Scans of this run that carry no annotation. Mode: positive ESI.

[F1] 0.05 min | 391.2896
m/z;rel. int.
113.098;0.35
148.925;0.88
167.005;0.19
261.247;0.11
277.198;0.05
278.053;0.04
279.085;1.00
305.930;0.07
306.920;0.05
327.974;0.04
329.036;0.06
342.913;0.03
347.064;0.20
347.962;0.09
350.092;0.05
355.057;0.03
363.078;0.06
369.883;0.07
372.336;0.07
373.018;0.30
373.991;0.17
375.035;0.04

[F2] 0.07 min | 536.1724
m/z;rel. int.
149.046;0.44
167.057;0.21
221.086;0.08
223.066;0.11
239.097;0.05
281.054;0.44
299.065;1.00
326.968;0.04
341.021;0.05
344.979;0.19
355.071;0.03
359.032;0.16
415.041;0.48
503.112;0.03

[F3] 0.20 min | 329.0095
m/z;rel. int.
99.001;0.04
175.051;0.11
177.013;0.06
187.169;0.02
245.042;0.07
250.945;0.49
252.958;1.00
273.043;0.03
282.935;0.04
285.119;0.03
311.084;0.13
312.034;0.05

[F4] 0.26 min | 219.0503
m/z;rel. int.
124.976;0.11
135.104;0.07
140.989;1.00
149.143;0.08
161.096;0.06
163.178;0.17
173.095;0.05
175.103;0.06
176.938;0.04
183.999;0.06
201.043;0.41

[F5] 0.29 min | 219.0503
m/z;rel. int.
119.114;0.08
129.034;0.05
137.116;0.08
141.021;1.00
145.157;0.27
149.097;0.09
158.941;0.13
161.025;0.11
178.042;0.06
200.989;0.43

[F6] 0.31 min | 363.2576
m/z;rel. int.
106.061;0.06
133.051;0.07
148.963;0.42
207.069;0.06
223.158;0.05
247.043;1.00
265.033;0.30
275.181;0.07
277.918;0.08
285.218;0.06
301.203;0.14
302.010;0.09
303.096;0.13
318.147;0.09
318.952;0.14
321.193;0.05
324.170;0.14
327.232;0.10
331.149;0.06
336.836;0.09
345.028;0.32
345.976;0.19

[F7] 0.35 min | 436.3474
m/z;rel. int.
193.964;0.03
228.994;0.09
230.132;0.04
260.164;0.02
273.164;0.02
322.749;0.03
324.943;0.03
327.401;0.03
344.776;0.02
352.429;0.04
373.280;0.02
377.311;0.04
378.143;0.05
391.232;1.00
392.095;0.02
394.856;0.02
401.254;0.03
418.071;0.11
419.143;0.17
428.332;0.10

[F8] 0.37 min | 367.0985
m/z;rel. int.
117.138;0.05
169.162;0.02
175.110;0.04
233.236;0.05
239.182;0.02
304.148;0.03
307.051;0.03
309.036;1.00
311.135;0.03
332.197;0.02
339.350;0.04
340.161;0.27
349.226;0.16
350.157;0.05
357.743;0.03

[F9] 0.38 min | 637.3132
m/z;rel. int.
97.052;0.03
198.198;0.03
207.973;0.03
272.294;0.03
306.003;0.03
307.351;0.03
337.026;0.04
387.027;0.03
393.091;0.13
412.204;0.03
436.811;0.03
509.937;0.03
525.185;0.26
581.249;1.00
637.311;0.13

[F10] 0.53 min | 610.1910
m/z;rel. int.
95.940;0.04
100.115;0.03
149.047;0.19
167.057;0.07
189.898;0.03
221.087;0.21
233.241;0.03
239.097;0.20
281.055;0.11
285.014;0.26
299.065;0.27
299.176;0.04
337.992;0.03
344.980;0.04
355.073;1.00
400.990;0.09
408.165;0.03
415.039;0.15
418.997;0.09
519.996;0.03
605.193;0.03

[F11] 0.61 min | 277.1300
m/z;rel. int.
93.054;0.11
150.115;0.14
159.093;0.13
166.134;0.10
195.226;0.10
201.182;0.11
203.103;1.00
207.239;0.23
218.180;0.11
221.118;0.20
231.227;0.83
233.229;0.16
235.183;0.30
235.937;0.15
241.113;0.22
242.254;0.34
245.186;0.33
249.296;0.68
259.257;0.85
260.124;0.43
261.057;0.27
269.271;0.24

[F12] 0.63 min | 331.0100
m/z;rel. int.
98.985;1.00
108.046;0.30
158.859;0.03
174.994;0.08
175.055;0.03
176.991;0.19
182.965;0.03
255.001;0.03
263.216;0.03

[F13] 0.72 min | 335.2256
m/z;rel. int.
71.082;0.05
133.070;0.05
149.038;0.79
166.132;0.05
195.222;0.25
205.118;0.82
206.030;0.12
223.224;1.00
229.191;0.14
233.288;0.09
234.036;0.05
257.047;0.06
261.138;0.05
262.912;0.18
273.204;0.05
289.308;0.12
290.278;0.06
293.014;0.05
306.778;0.06
312.751;0.07
317.148;0.69
318.138;0.16

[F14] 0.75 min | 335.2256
m/z;rel. int.
89.122;0.15
148.967;0.40
195.162;0.25
205.220;1.00
215.060;0.09
219.216;0.09
223.063;0.13
231.255;0.16
233.090;0.13
234.197;0.12
237.182;0.21
239.024;0.20
251.086;0.16
277.059;0.14
278.112;0.32
279.155;0.19
299.092;0.11
304.232;0.12
307.121;0.23
317.323;0.93
318.219;0.38
326.886;0.24

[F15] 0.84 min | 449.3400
m/z;rel. int.
109.084;0.14
151.116;0.06
251.223;0.08
340.991;0.07
351.217;0.06
352.943;0.07
363.823;0.20
365.237;0.19
385.990;0.07
387.041;0.06
389.736;0.09
390.697;0.10
393.157;1.00
394.005;0.11
405.222;0.26
408.071;0.09
409.490;0.11
431.113;0.96
432.198;0.41
433.362;0.11
440.030;0.09
440.831;0.48

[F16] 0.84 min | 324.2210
m/z;rel. int.
128.955;1.00
150.029;0.51
291.302;0.73

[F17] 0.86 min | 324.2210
m/z;rel. int.
138.961;0.08
219.275;0.17
234.814;0.07
248.001;0.17
262.289;0.10
263.984;0.21
264.959;0.12
279.270;1.00
282.102;0.07
283.070;0.05
283.848;0.07
289.354;0.16
293.170;0.14
297.118;0.39
306.151;0.36
307.200;0.53
307.913;0.11

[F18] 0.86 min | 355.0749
m/z;rel. int.
103.076;0.04
108.045;0.05
136.004;0.04
171.906;0.05
185.971;0.05
190.239;0.04
219.248;0.04
267.265;0.04
278.203;0.04
285.013;0.84
332.921;0.13
355.073;1.00

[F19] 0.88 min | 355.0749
m/z;rel. int.
103.119;0.24
104.048;0.25
176.203;0.20
195.124;0.07
199.119;0.42
239.168;0.15
253.150;0.12
255.185;0.62
263.171;0.12
266.940;1.00
274.319;0.14
297.174;0.08
299.158;0.43
309.356;0.06
310.185;0.14
311.116;0.29
319.300;0.09
320.128;0.10
334.343;0.18
336.779;0.62
338.182;0.23
339.256;0.13

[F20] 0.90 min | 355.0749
m/z;rel. int.
103.107;0.18
104.120;0.19
175.101;0.27
231.979;0.16
239.183;0.10
249.262;0.12
255.077;0.92
267.117;1.00
268.134;0.06
269.059;0.24
269.938;0.12
271.200;0.17
277.120;0.08
284.268;0.16
285.030;0.17
295.143;0.10
298.246;0.21
299.219;0.27
309.343;0.21
325.061;0.28
337.142;0.85
338.222;0.48

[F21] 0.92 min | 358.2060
m/z;rel. int.
157.045;0.02
219.008;0.03
244.151;0.04
268.260;0.03
273.963;0.03
287.278;0.04
293.921;0.05
295.202;0.18
313.183;1.00
314.164;0.07
314.993;0.15
317.200;0.03
323.252;0.03
324.056;0.03
340.077;0.38
341.033;0.51
349.724;0.05

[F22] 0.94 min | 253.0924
m/z;rel. int.
98.985;0.25
138.994;0.19
142.081;0.07
216.215;0.08
229.926;1.00
239.922;0.14
253.095;0.10

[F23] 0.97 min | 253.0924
m/z;rel. int.
83.023;0.05
97.132;0.05
99.081;0.06
109.087;0.02
127.015;0.03
141.129;0.07
151.007;0.04
163.948;0.03
175.020;0.16
177.048;0.23
192.988;0.08
195.149;0.13
197.963;0.04
199.091;0.04
203.137;0.04
207.056;0.19
207.955;0.02
209.194;0.06
211.134;0.14
217.157;0.12
235.132;1.00
236.015;0.02

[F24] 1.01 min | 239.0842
m/z;rel. int.
83.103;0.03
133.062;1.00
165.168;0.05
177.159;0.35
179.183;0.06
185.128;0.02
195.175;0.14
197.186;0.04
198.841;0.03
203.139;0.07
207.100;0.10
221.196;0.54

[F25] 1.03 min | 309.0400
m/z;rel. int.
83.110;0.04
117.054;0.17
154.142;0.09
172.163;0.04
175.125;0.34
193.021;0.09
221.108;0.08
223.836;0.09
233.262;0.56
239.069;0.12
249.130;0.05
249.767;0.04
251.089;0.10
259.328;0.08
265.091;0.17
267.182;0.10
279.026;0.04
281.211;0.09
291.327;1.00
292.120;0.08
299.723;0.09

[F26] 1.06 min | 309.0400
m/z;rel. int.
132.973;0.04
151.062;0.07
154.896;0.11
161.063;0.04
174.999;0.77
193.188;0.06
200.126;0.04
233.155;0.38
235.171;0.11
247.185;0.03
251.210;0.21
263.215;0.22
265.098;0.23
265.989;0.11
267.192;0.09
271.779;0.20
273.108;0.11
277.111;0.11
281.028;0.18
290.223;0.10
291.259;1.00
292.026;0.04

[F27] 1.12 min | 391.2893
m/z;rel. int.
113.067;0.42
148.948;0.82
167.045;0.16
241.051;0.02
260.989;0.19
261.733;0.02
279.154;1.00
347.092;0.04
373.217;0.06
374.376;0.03

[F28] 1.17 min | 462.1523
m/z;rel. int.
123.095;0.05
183.230;0.04
188.029;0.04
338.178;0.08
358.921;0.07
360.048;0.07
363.412;0.08
364.024;0.04
388.275;0.04
399.144;0.09
400.455;0.04
401.841;0.06
404.353;0.04
417.294;0.11
418.034;0.06
428.439;0.05
430.214;0.05
444.090;0.51
445.154;1.00
445.880;0.04
453.557;0.10
454.231;0.09

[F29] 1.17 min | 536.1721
m/z;rel. int.
126.961;0.04
149.046;0.51
156.953;0.02
167.057;0.20
221.088;0.07
223.066;0.10
239.100;0.05
261.043;0.03
281.054;0.38
299.065;1.00
333.234;0.03
341.019;0.07
344.980;0.25
352.309;0.03
359.031;0.14
396.686;0.03
415.041;0.50
432.155;0.03
443.467;0.03

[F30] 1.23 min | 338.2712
m/z;rel. int.
94.922;0.09
101.058;0.08
176.146;0.13
185.024;0.12
240.234;0.08
250.950;0.14
253.242;0.10
256.051;0.22
282.246;0.11
286.921;0.53
293.307;0.84
294.281;0.14
303.264;0.55
306.101;0.25
308.744;0.12
312.163;0.10
318.247;0.07
321.094;1.00
322.212;0.28
328.672;0.25
329.754;0.13
330.681;0.37

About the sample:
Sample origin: Mus musculus
Acquired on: LTQ Orbitrap Velos
Preparation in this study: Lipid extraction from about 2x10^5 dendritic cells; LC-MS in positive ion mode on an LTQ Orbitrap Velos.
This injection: time: 4 h; material: dendritic cells; method: lipidomics, positive mode, LTQ Orbitrap Velos; treatment: West Nile virus wild type (WNV-NY)
Title: Mouse dendritic cell lipidome response to wild-type West Nile virus (WNV-NY)
Tags: omics, proteomics, West Nile virus
